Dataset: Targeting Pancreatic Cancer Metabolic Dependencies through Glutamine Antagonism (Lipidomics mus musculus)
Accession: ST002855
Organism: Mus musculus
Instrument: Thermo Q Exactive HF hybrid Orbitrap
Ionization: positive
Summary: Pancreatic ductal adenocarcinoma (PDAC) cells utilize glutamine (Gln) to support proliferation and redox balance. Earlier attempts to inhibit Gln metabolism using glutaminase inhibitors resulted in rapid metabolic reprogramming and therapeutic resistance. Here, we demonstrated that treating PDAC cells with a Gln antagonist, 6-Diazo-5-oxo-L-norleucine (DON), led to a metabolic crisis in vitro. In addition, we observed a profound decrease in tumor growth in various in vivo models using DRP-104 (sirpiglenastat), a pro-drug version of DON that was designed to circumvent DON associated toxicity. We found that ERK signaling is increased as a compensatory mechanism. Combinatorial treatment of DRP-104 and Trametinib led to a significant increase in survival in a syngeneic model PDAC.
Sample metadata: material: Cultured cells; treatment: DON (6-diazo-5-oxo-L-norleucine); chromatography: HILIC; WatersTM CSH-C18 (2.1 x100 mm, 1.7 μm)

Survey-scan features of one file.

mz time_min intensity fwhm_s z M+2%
804.585 15.85 2.4e4 6 - -
892.676 15.85 1.7e4 5 - -
468.389 15.85 1.6e4 43 - -
809.622 15.85 1.6e4 6 - -
506.404 15.85 1.6e4 107 - -
672.616 15.85 1.2e4 6 - -
844.678 15.87 1.2e5 8 1 20
601.516 15.87 6.9e4 5 1 -
596.561 15.87 4.8e4 4 - -
414.269 15.87 1.5e4 32 - -
895.640 15.89 1.1e5 5 1 27
1007.637 15.89 7.3e4 5 1 -
853.655 15.89 7.0e4 5 - -
880.672 15.89 6.3e4 5 - -
980.617 15.89 5.8e4 5 - -
919.685 15.89 5.4e4 5 - -
866.660 15.89 4.0e4 6 1 -
913.667 15.89 3.7e4 5 - -
1065.595 15.89 1.9e4 5 - -
631.567 15.94 8.7e4 8 - -
648.592 15.94 7.1e4 7 - -
613.587 15.94 6.6e4 4 - -
674.608 15.94 4.8e4 4 - -
679.563 15.94 4.8e4 5 - -
790.668 15.94 1.6e4 9 - -
579.534 15.96 1.7e5 8 1 -
688.509 15.96 9.5e4 5 - -
1484.427 15.96 7.9e4 5 1 100
619.506 15.96 6.7e4 5 1 -
1442.401 15.96 6.3e4 4 1 -
655.598 15.96 6.3e4 7 - -
367.320 15.96 5.4e4 7 - -
537.879 15.96 5.2e4 11 - -
661.491 15.96 3.1e4 5 - -
704.505 15.96 2.0e4 5 - -
528.473 15.96 1.6e4 140 - -
420.295 15.96 1.4e4 15 - -
817.687 15.96 1.4e4 5 - -
654.332 15.96 1.3e4 11 - -
722.527 15.98 1.5e5 11 1 15
